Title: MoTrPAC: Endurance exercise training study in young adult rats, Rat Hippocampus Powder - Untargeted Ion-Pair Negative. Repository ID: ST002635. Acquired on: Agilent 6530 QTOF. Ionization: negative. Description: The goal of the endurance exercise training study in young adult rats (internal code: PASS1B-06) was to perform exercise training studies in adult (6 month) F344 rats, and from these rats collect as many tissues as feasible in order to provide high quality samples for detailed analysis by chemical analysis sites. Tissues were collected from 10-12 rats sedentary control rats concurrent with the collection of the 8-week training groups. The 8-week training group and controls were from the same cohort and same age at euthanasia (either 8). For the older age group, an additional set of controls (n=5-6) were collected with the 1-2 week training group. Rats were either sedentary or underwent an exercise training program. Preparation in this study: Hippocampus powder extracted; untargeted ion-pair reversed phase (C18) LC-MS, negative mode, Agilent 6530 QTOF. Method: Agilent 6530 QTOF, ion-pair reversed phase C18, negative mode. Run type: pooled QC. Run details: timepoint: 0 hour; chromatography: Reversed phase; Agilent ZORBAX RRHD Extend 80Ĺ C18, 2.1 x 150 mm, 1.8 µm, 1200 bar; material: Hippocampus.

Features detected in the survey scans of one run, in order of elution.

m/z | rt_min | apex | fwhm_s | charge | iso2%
577.030 | 13.42 | 1.7e3 | 37 | - | -
549.026 | 13.42 | 1.5e3 | 13 | - | -
642.046 | 13.42 | 1.4e3 | 15 | - | -
911.063 | 13.42 | 1.3e3 | 5 | - | -
784.043 | 13.42 | 1.2e3 | 12 | - | -
715.038 | 13.44 | 3.5e3 | 42 | - | -
651.031 | 13.44 | 3.4e3 | 44 | - | -
695.034 | 13.44 | 3.1e3 | 44 | 1 | 104
791.045 | 13.44 | 3.0e3 | 55 | 1 | -
745.040 | 13.44 | 2.8e3 | 23 | - | -
643.030 | 13.44 | 2.8e3 | 29 | - | -
835.052 | 13.44 | 2.8e3 | 38 | 1 | -
749.049 | 13.44 | 2.7e3 | 32 | - | -
675.031 | 13.44 | 2.6e3 | 54 | - | -
691.039 | 13.44 | 2.6e3 | 19 | - | -
839.048 | 13.44 | 2.2e3 | 19 | - | -
865.049 | 13.44 | 2.1e3 | 9 | - | -
629.042 | 13.44 | 2.1e3 | 11 | - | -
682.036 | 13.44 | 1.8e3 | 34 | - | -
915.065 | 13.44 | 1.7e3 | 20 | - | -
511.015 | 13.44 | 1.6e3 | 29 | - | -
628.032 | 13.44 | 1.6e3 | 34 | - | -
567.015 | 13.44 | 1.5e3 | 4 | - | -
909.062 | 13.44 | 1.5e3 | 24 | - | -
756.045 | 13.44 | 1.4e3 | 12 | - | -
537.344 | 13.44 | 1.3e3 | 4 | - | -
907.071 | 13.44 | 1.3e3 | 13 | - | -
858.058 | 13.44 | 1.3e3 | 4 | - | -
634.037 | 13.44 | 1.2e3 | 5 | - | -
921.063 | 13.44 | 1.2e3 | 19 | - | -
943.059 | 13.44 | 1.2e3 | 7 | - | -
779.050 | 13.45 | 3.3e3 | 26 | - | -
665.037 | 13.45 | 3.1e3 | 38 | - | -
514.286 | 13.45 | 3.0e3 | 6 | - | -
719.038 | 13.45 | 2.9e3 | 18 | - | -
743.036 | 13.45 | 2.9e3 | 27 | - | -
458.240 | 13.45 | 2.6e3 | 6 | - | -
655.033 | 13.45 | 2.4e3 | 25 | - | -
631.028 | 13.45 | 2.3e3 | 32 | 1 | -
703.047 | 13.45 | 2.3e3 | 13 | - | -
867.062 | 13.45 | 2.3e3 | 23 | - | -
859.055 | 13.45 | 2.0e3 | 31 | - | -
625.035 | 13.45 | 2.0e3 | 8 | - | -
685.044 | 13.45 | 1.9e3 | 10 | - | -
581.028 | 13.45 | 1.9e3 | 42 | - | -
589.029 | 13.45 | 1.8e3 | 49 | - | -
710.047 | 13.45 | 1.8e3 | 23 | - | -
905.053 | 13.45 | 1.8e3 | 41 | - | -
925.061 | 13.45 | 1.8e3 | 12 | - | -
768.053 | 13.45 | 1.8e3 | 38 | - | -
672.030 | 13.45 | 1.4e3 | 15 | - | -
874.052 | 13.45 | 1.4e3 | 16 | - | -
838.045 | 13.45 | 1.3e3 | 18 | - | -
505.010 | 13.45 | 1.2e3 | 18 | - | -
850.060 | 13.45 | 1.2e3 | 6 | - | -
777.043 | 13.47 | 3.1e3 | 46 | - | -
795.042 | 13.47 | 2.9e3 | 48 | - | -
617.017 | 13.47 | 2.6e3 | 18 | - | -
316.921 | 13.47 | 2.4e3 | 17 | - | -
869.060 | 13.47 | 2.3e3 | 30 | - | -
605.017 | 13.47 | 2.1e3 | 31 | - | -
611.028 | 13.47 | 2.0e3 | 7 | - | -
901.057 | 13.47 | 1.9e3 | 22 | - | -
886.059 | 13.47 | 1.7e3 | 14 | - | -
652.026 | 13.47 | 1.3e3 | 29 | - | -
929.052 | 13.47 | 1.3e3 | 15 | - | -
650.021 | 13.47 | 1.3e3 | 10 | - | -
945.062 | 13.47 | 1.3e3 | 14 | - | -
555.354 | 13.49 | 3.5e3 | 7 | 1 | -
785.049 | 13.49 | 3.1e3 | 33 | - | -
723.044 | 13.49 | 2.8e3 | 17 | 1 | -
811.052 | 13.49 | 2.8e3 | 39 | - | -
765.046 | 13.49 | 2.7e3 | 13 | - | -
857.055 | 13.49 | 2.3e3 | 22 | - | -
627.026 | 13.49 | 2.3e3 | 39 | - | -
855.055 | 13.49 | 2.2e3 | 43 | - | -
879.056 | 13.49 | 2.1e3 | 31 | - | -
818.059 | 13.49 | 1.7e3 | 27 | - | -
832.056 | 13.49 | 1.5e3 | 21 | - | -
947.069 | 13.49 | 1.5e3 | 44 | - | -
913.061 | 13.49 | 1.5e3 | 25 | - | -
923.056 | 13.49 | 1.3e3 | 8 | - | -
917.055 | 13.49 | 1.3e3 | 44 | - | -
933.051 | 13.49 | 1.3e3 | 39 | - | -
727.035 | 13.50 | 3.7e3 | 44 | - | -
711.038 | 13.50 | 3.4e3 | 44 | - | -
753.047 | 13.50 | 3.1e3 | 34 | - | -
815.051 | 13.50 | 2.9e3 | 42 | - | -
821.051 | 13.50 | 2.8e3 | 34 | - | -
793.044 | 13.50 | 2.7e3 | 32 | - | -
641.029 | 13.50 | 2.4e3 | 21 | - | -
851.058 | 13.50 | 2.3e3 | 27 | 1 | -
661.035 | 13.50 | 2.3e3 | 48 | - | -
597.026 | 13.50 | 2.0e3 | 9 | - | -
863.054 | 13.50 | 2.0e3 | 6 | - | -
889.061 | 13.50 | 1.9e3 | 29 | - | -
802.054 | 13.50 | 1.8e3 | 12 | - | -
577.017 | 13.50 | 1.8e3 | 15 | - | -
750.044 | 13.50 | 1.7e3 | 20 | - | -
573.013 | 13.50 | 1.7e3 | 9 | - | -
746.043 | 13.50 | 1.6e3 | 17 | - | -
927.073 | 13.50 | 1.6e3 | 12 | - | -
937.060 | 13.50 | 1.4e3 | 21 | - | -
806.046 | 13.50 | 1.4e3 | 23 | - | -
326.122 | 13.52 | 5.2e3 | 8 | - | -
721.040 | 13.52 | 3.5e3 | 27 | - | -
705.034 | 13.52 | 3.4e3 | 17 | - | -
771.044 | 13.52 | 3.2e3 | 18 | - | -
789.045 | 13.52 | 3.2e3 | 45 | - | -
761.051 | 13.52 | 3.1e3 | 12 | - | -
659.030 | 13.52 | 3.0e3 | 28 | - | -
677.035 | 13.52 | 3.0e3 | 46 | 1 | 99
688.025 | 13.52 | 2.9e3 | 6 | - | -
603.029 | 13.52 | 2.5e3 | 32 | 1 | -
599.017 | 13.52 | 2.5e3 | 24 | - | -
813.049 | 13.52 | 2.4e3 | 21 | - | -
829.052 | 13.52 | 2.4e3 | 43 | - | -
833.050 | 13.52 | 2.3e3 | 43 | - | -
847.055 | 13.52 | 2.3e3 | 17 | - | -
623.026 | 13.52 | 2.0e3 | 12 | - | -
672.043 | 13.52 | 1.9e3 | 24 | - | -
891.055 | 13.52 | 1.8e3 | 31 | - | -
857.973 | 13.52 | 1.8e3 | 9 | - | -
518.059 | 13.52 | 1.7e3 | 7 | - | -
828.045 | 13.52 | 1.7e3 | 11 | - | -
628.040 | 13.52 | 1.7e3 | 6 | - | -
567.024 | 13.52 | 1.5e3 | 6 | - | -
1197.877 | 13.52 | 1.5e3 | 7 | - | -
553.014 | 13.52 | 1.4e3 | 6 | - | -
597.081 | 13.52 | 1.3e3 | 7 | - | -
626.024 | 13.52 | 1.2e3 | 7 | - | -
533.006 | 13.52 | 1.2e3 | 20 | - | -
741.041 | 13.54 | 3.4e3 | 51 | - | -
799.047 | 13.54 | 2.9e3 | 10 | - | -
663.030 | 13.54 | 2.6e3 | 59 | - | -
803.046 | 13.54 | 2.5e3 | 36 | - | -
819.056 | 13.54 | 2.2e3 | 16 | - | -
411.100 | 13.54 | 2.2e3 | 8 | - | -
613.027 | 13.54 | 2.1e3 | 62 | - | -
587.021 | 13.54 | 2.1e3 | 33 | - | -
427.133 | 13.54 | 1.9e3 | 8 | - | -
1112.902 | 13.54 | 1.8e3 | 7 | - | -
736.051 | 13.54 | 1.8e3 | 33 | - | -
903.063 | 13.54 | 1.7e3 | 28 | - | -
1027.924 | 13.54 | 1.7e3 | 8 | - | -
433.081 | 13.54 | 1.7e3 | 7 | - | -
676.038 | 13.54 | 1.7e3 | 25 | - | -
575.028 | 13.54 | 1.6e3 | 5 | - | -
512.111 | 13.54 | 1.5e3 | 7 | - | -
656.046 | 13.54 | 1.4e3 | 36 | - | -
941.071 | 13.54 | 1.3e3 | 17 | - | -
430.106 | 13.54 | 1.2e3 | 5 | - | -
951.070 | 13.54 | 1.2e3 | 21 | - | -
805.049 | 13.55 | 3.5e3 | 44 | - | -
323.148 | 13.55 | 3.1e3 | 9 | - | -
773.041 | 13.55 | 3.1e3 | 38 | - | -
775.047 | 13.55 | 3.0e3 | 43 | 1 | -
767.043 | 13.55 | 2.9e3 | 41 | - | -
673.039 | 13.55 | 2.8e3 | 37 | 1 | 90
744.045 | 13.55 | 2.0e3 | 14 | - | -
748.041 | 13.55 | 1.8e3 | 13 | - | -
662.045 | 13.55 | 1.5e3 | 4 | - | -
942.950 | 13.55 | 1.4e3 | 9 | - | -
557.012 | 13.55 | 1.4e3 | 7 | - | -
197.154 | 13.55 | 1.3e3 | 4 | - | -
509.134 | 13.55 | 1.3e3 | 5 | - | -
918.050 | 13.55 | 1.2e3 | 12 | - | -
559.011 | 13.55 | 1.2e3 | 16 | - | -
447.134 | 13.57 | 4.8e3 | 6 | 1 | -
713.038 | 13.57 | 3.2e3 | 27 | - | -
739.042 | 13.57 | 3.2e3 | 40 | - | -
737.041 | 13.57 | 3.2e3 | 42 | - | -
749.039 | 13.57 | 3.1e3 | 14 | - | -
725.039 | 13.57 | 3.1e3 | 28 | 1 | -
807.048 | 13.57 | 2.9e3 | 26 | 1 | 109
755.039 | 13.57 | 2.9e3 | 13 | - | -
793.055 | 13.57 | 2.9e3 | 6 | - | -
669.035 | 13.57 | 2.9e3 | 12 | - | -
769.044 | 13.57 | 2.8e3 | 41 | 1 | -
763.041 | 13.57 | 2.7e3 | 17 | - | -
767.052 | 13.57 | 2.6e3 | 40 | - | -
717.042 | 13.57 | 2.5e3 | 51 | - | -
637.025 | 13.57 | 2.4e3 | 37 | 1 | -
772.049 | 13.57 | 2.4e3 | 20 | - | -
607.024 | 13.57 | 2.3e3 | 17 | - | -
722.044 | 13.57 | 2.2e3 | 12 | - | -
653.027 | 13.57 | 2.1e3 | 14 | - | -
510.130 | 13.57 | 1.8e3 | 4 | - | -
766.052 | 13.57 | 1.8e3 | 15 | - | -
877.064 | 13.57 | 1.8e3 | 22 | 1 | -
822.060 | 13.57 | 1.8e3 | 28 | - | -
897.049 | 13.57 | 1.7e3 | 34 | 1 | -
730.045 | 13.57 | 1.7e3 | 32 | - | -
664.042 | 13.57 | 1.7e3 | 7 | - | -
881.052 | 13.57 | 1.6e3 | 9 | - | -
563.010 | 13.57 | 1.5e3 | 6 | - | -
921.074 | 13.57 | 1.4e3 | 8 | - | -
666.038 | 13.57 | 1.4e3 | 52 | - | -
892.065 | 13.57 | 1.4e3 | 20 | - | -
949.060 | 13.57 | 1.3e3 | 27 | - | -
654.041 | 13.57 | 1.3e3 | 15 | - | -
931.073 | 13.57 | 1.3e3 | 14 | 1 | -
545.014 | 13.57 | 1.2e3 | 6 | - | -
803.052 | 13.59 | 3.4e3 | 22 | - | -
731.037 | 13.59 | 3.4e3 | 46 | 1 | -
683.034 | 13.59 | 3.2e3 | 40 | - | -
759.041 | 13.59 | 3.1e3 | 44 | 1 | 96
783.047 | 13.59 | 2.9e3 | 23 | 1 | -
699.034 | 13.59 | 2.7e3 | 23 | - | -
837.052 | 13.59 | 2.5e3 | 47 | - | -
667.034 | 13.59 | 2.3e3 | 34 | - | -
685.035 | 13.59 | 2.3e3 | 19 | - | -
774.054 | 13.59 | 2.1e3 | 33 | - | -
702.056 | 13.59 | 2.0e3 | 19 | - | -
734.037 | 13.59 | 2.0e3 | 29 | - | -
754.044 | 13.59 | 2.0e3 | 39 | - | -
796.049 | 13.59 | 1.8e3 | 43 | - | -
532.112 | 13.59 | 1.7e3 | 10 | - | -
881.065 | 13.59 | 1.6e3 | 11 | - | -
836.046 | 13.59 | 1.6e3 | 9 | - | -
581.016 | 13.59 | 1.3e3 | 16 | - | -
616.031 | 13.59 | 1.2e3 | 13 | - | -
787.047 | 13.60 | 3.1e3 | 41 | - | -
689.032 | 13.60 | 3.1e3 | 19 | - | -
801.044 | 13.60 | 3.0e3 | 28 | - | -
797.048 | 13.60 | 3.0e3 | 32 | - | -
853.058 | 13.60 | 2.5e3 | 18 | 1 | -
845.052 | 13.60 | 2.3e3 | 35 | 1 | -
847.065 | 13.60 | 2.2e3 | 18 | - | -
660.039 | 13.60 | 1.5e3 | 12 | - | -
612.039 | 13.60 | 1.4e3 | 15 | - | -
757.041 | 13.62 | 3.5e3 | 47 | - | -
709.036 | 13.62 | 2.9e3 | 49 | - | -
669.028 | 13.62 | 2.8e3 | 9 | - | -
779.041 | 13.62 | 2.8e3 | 5 | 1 | -
817.051 | 13.62 | 2.5e3 | 31 | - | -
649.026 | 13.62 | 2.5e3 | 31 | - | -
655.019 | 13.62 | 2.5e3 | 21 | - | -
760.043 | 13.62 | 2.1e3 | 31 | - | -
871.053 | 13.62 | 2.0e3 | 49 | - | -
720.040 | 13.62 | 2.0e3 | 42 | - | -
873.052 | 13.62 | 2.0e3 | 36 | 1 | 92
919.059 | 13.62 | 1.9e3 | 36 | - | -
698.041 | 13.62 | 1.9e3 | 21 | - | -
764.045 | 13.62 | 1.8e3 | 24 | - | -
748.050 | 13.62 | 1.8e3 | 28 | - | -
887.064 | 13.62 | 1.8e3 | 18 | - | -
792.060 | 13.62 | 1.8e3 | 28 | - | -
850.058 | 13.62 | 1.6e3 | 18 | - | -
712.041 | 13.62 | 1.6e3 | 10 | - | -
642.040 | 13.62 | 1.5e3 | 9 | - | -
644.039 | 13.62 | 1.4e3 | 10 | - | -
682.026 | 13.62 | 1.3e3 | 11 | - | -
929.069 | 13.62 | 1.3e3 | 31 | - | -
537.013 | 13.62 | 1.2e3 | 7 | - | -
445.199 | 13.64 | 4.1e3 | 5 | - | -
733.039 | 13.64 | 4.0e3 | 32 | - | -
751.041 | 13.64 | 3.2e3 | 50 | - | -
755.047 | 13.64 | 2.8e3 | 41 | 1 | -
823.047 | 13.64 | 2.8e3 | 50 | 1 | -
609.022 | 13.64 | 2.8e3 | 33 | - | -
729.038 | 13.64 | 2.8e3 | 32 | - | -
743.043 | 13.64 | 2.8e3 | 19 | - | -
671.030 | 13.64 | 2.2e3 | 12 | - | -
831.052 | 13.64 | 2.1e3 | 49 | - | -
579.020 | 13.64 | 2.1e3 | 15 | - | -
810.052 | 13.64 | 2.0e3 | 29 | - | -
778.045 | 13.64 | 1.9e3 | 50 | - | -
826.043 | 13.64 | 1.9e3 | 23 | - | -
728.040 | 13.64 | 1.9e3 | 47 | - | -
746.047 | 13.64 | 1.8e3 | 13 | - | -
646.036 | 13.64 | 1.5e3 | 36 | - | -
714.043 | 13.64 | 1.5e3 | 40 | - | -
828.058 | 13.64 | 1.5e3 | 23 | - | -
686.044 | 13.64 | 1.4e3 | 9 | - | -
634.030 | 13.64 | 1.2e3 | 13 | - | -
701.030 | 13.65 | 3.4e3 | 34 | - | -
693.038 | 13.65 | 2.9e3 | 52 | - | -
691.038 | 13.65 | 2.5e3 | 11 | - | -
785.046 | 13.65 | 2.3e3 | 17 | 1 | -
841.050 | 13.65 | 2.2e3 | 53 | 1 | 108
816.057 | 13.65 | 2.1e3 | 13 | - | -
863.062 | 13.65 | 2.1e3 | 31 | 1 | 93
667.020 | 13.65 | 2.0e3 | 10 | - | -
653.031 | 13.65 | 2.0e3 | 6 | - | -
703.034 | 13.65 | 2.0e3 | 20 | - | -
834.054 | 13.65 | 1.9e3 | 51 | - | -
848.057 | 13.65 | 1.8e3 | 14 | - | -
798.060 | 13.65 | 1.8e3 | 33 | - | -
696.034 | 13.65 | 1.7e3 | 11 | - | -
591.023 | 13.65 | 1.7e3 | 10 | - | -
906.075 | 13.65 | 1.5e3 | 11 | - | -
723.038 | 13.67 | 2.7e3 | 17 | - | -
781.047 | 13.67 | 2.2e3 | 10 | - | -
740.041 | 13.67 | 2.2e3 | 27 | - | -
806.056 | 13.67 | 2.0e3 | 23 | - | -
706.046 | 13.67 | 2.0e3 | 26 | - | -
742.046 | 13.67 | 2.0e3 | 31 | - | -
593.018 | 13.67 | 1.9e3 | 9 | - | -
752.054 | 13.67 | 1.9e3 | 13 | - | -
738.039 | 13.67 | 1.9e3 | 7 | - | -
804.063 | 13.67 | 1.8e3 | 14 | - | -
1123.001 | 13.67 | 1.6e3 | 46 | - | -
918.067 | 13.67 | 1.2e3 | 25 | - | -
1166.694 | 13.69 | 3.2e3 | 11 | - | -
359.184 | 13.69 | 3.2e3 | 6 | - | -
687.029 | 13.69 | 3.0e3 | 28 | - | -
713.033 | 13.69 | 2.8e3 | 18 | - | -
868.065 | 13.69 | 2.6e3 | 59 | - | -
665.024 | 13.69 | 2.4e3 | 17 | - | -
800.056 | 13.69 | 2.1e3 | 13 | - | -
635.021 | 13.69 | 2.0e3 | 16 | - | -
812.049 | 13.69 | 2.0e3 | 31 | - | -
657.027 | 13.69 | 1.9e3 | 11 | - | -
867.064 | 13.69 | 1.9e3 | 15 | - | -
571.013 | 13.69 | 1.5e3 | 13 | - | -
430.291 | 13.69 | 1.4e3 | 5 | - | -
624.017 | 13.69 | 1.2e3 | 21 | - | -
900.068 | 13.69 | 1.2e3 | 15 | - | -
745.036 | 13.70 | 3.3e3 | 25 | - | -
710.034 | 13.70 | 2.2e3 | 8 | - | -
691.029 | 13.70 | 2.1e3 | 15 | - | -
840.057 | 13.70 | 1.9e3 | 51 | - | -
694.035 | 13.70 | 1.7e3 | 10 | - | -
658.028 | 13.70 | 1.7e3 | 19 | - | -
718.038 | 13.70 | 1.6e3 | 10 | - | -
704.037 | 13.70 | 1.6e3 | 10 | - | -
444.161 | 13.70 | 1.5e3 | 6 | - | -
870.061 | 13.70 | 1.4e3 | 41 | - | -
856.064 | 13.70 | 1.4e3 | 23 | - | -
381.167 | 13.70 | 1.2e3 | 5 | - | -
662.042 | 13.70 | 1.2e3 | 6 | - | -
771.046 | 13.72 | 3.2e3 | 13 | - | -
719.024 | 13.72 | 2.6e3 | 14 | - | -
744.041 | 13.72 | 1.8e3 | 23 | - | -
633.028 | 13.72 | 1.8e3 | 8 | - | -
820.061 | 13.72 | 1.8e3 | 48 | - | -
844.058 | 13.72 | 1.5e3 | 35 | - | -
913.070 | 13.72 | 1.3e3 | 6 | - | -
862.057 | 13.72 | 1.3e3 | 19 | - | -
500.249 | 13.72 | 1.2e3 | 4 | - | -
910.068 | 13.72 | 1.2e3 | 7 | - | -
936.069 | 13.72 | 1.2e3 | 28 | 1 | -
788.052 | 13.74 | 2.2e3 | 27 | - | -
839.063 | 13.74 | 2.2e3 | 8 | - | -
697.029 | 13.74 | 2.1e3 | 21 | - | -
841.061 | 13.74 | 2.0e3 | 15 | - | -
716.042 | 13.74 | 1.9e3 | 21 | - | -
830.056 | 13.74 | 1.8e3 | 36 | - | -
757.526 | 13.75 | 2.4e3 | 5 | - | -
749.036 | 13.75 | 2.3e3 | 18 | - | -
799.055 | 13.75 | 2.1e3 | 22 | - | -
814.050 | 13.75 | 1.7e3 | 18 | - | -
726.050 | 13.75 | 1.7e3 | 9 | - | -
770.057 | 13.75 | 1.6e3 | 28 | - | -
846.064 | 13.75 | 1.4e3 | 14 | - | -
898.077 | 13.75 | 1.4e3 | 9 | - | -
872.059 | 13.75 | 1.3e3 | 17 | - | -
615.011 | 13.75 | 1.3e3 | 15 | - | -
894.075 | 13.75 | 1.2e3 | 13 | - | -
525.343 | 13.77 | 5.3e3 | 6 | 1 | -
809.054 | 13.77 | 2.5e3 | 16 | - | -
669.020 | 13.77 | 2.4e3 | 17 | - | -
796.498 | 13.77 | 2.3e3 | 6 | 1 | -
231.944 | 13.77 | 2.2e3 | 39 | - | -
631.019 | 13.77 | 2.1e3 | 7 | 1 | -
693.027 | 13.77 | 2.1e3 | 6 | - | -
740.048 | 13.77 | 2.0e3 | 22 | - | -
722.044 | 13.77 | 2.0e3 | 17 | - | -
798.055 | 13.77 | 1.9e3 | 27 | - | -
667.030 | 13.77 | 1.7e3 | 7 | - | -
567.390 | 13.77 | 1.7e3 | 4 | - | -
880.071 | 13.77 | 1.7e3 | 22 | 1 | -
854.050 | 13.77 | 1.6e3 | 6 | - | -
835.569 | 13.77 | 1.5e3 | 6 | 1 | -
603.017 | 13.77 | 1.4e3 | 10 | - | -
793.523 | 13.77 | 1.3e3 | 6 | - | -
838.544 | 13.79 | 4.5e3 | 8 | 1 | 21
995.658 | 13.79 | 2.2e3 | 5 | - | -
804.053 | 13.79 | 2.0e3 | 18 | - | -
794.050 | 13.79 | 2.0e3 | 34 | - | -
782.481 | 13.79 | 1.9e3 | 5 | 1 | -
705.038 | 13.79 | 1.8e3 | 7 | - | -
645.025 | 13.79 | 1.7e3 | 14 | - | -
782.051 | 13.79 | 1.6e3 | 13 | - | -
804.528 | 13.79 | 1.5e3 | 5 | - | -
716.029 | 13.79 | 1.5e3 | 7 | - | -
860.067 | 13.79 | 1.4e3 | 24 | - | -
573.014 | 13.79 | 1.2e3 | 10 | - | -
544.275 | 13.79 | 1.2e3 | 5 | - | -
776.043 | 13.80 | 1.7e3 | 9 | - | -
818.044 | 13.80 | 1.6e3 | 8 | - | -
736.039 | 13.80 | 1.5e3 | 10 | - | -
889.049 | 13.80 | 1.4e3 | 14 | - | -
712.412 | 13.80 | 1.3e3 | 6 | - | -
852.060 | 13.82 | 1.8e3 | 32 | - | -
781.034 | 13.82 | 1.7e3 | 7 | - | -
694.042 | 13.82 | 1.4e3 | 15 | - | -
706.033 | 13.82 | 1.4e3 | 10 | - | -
629.020 | 13.82 | 1.4e3 | 14 | - | -
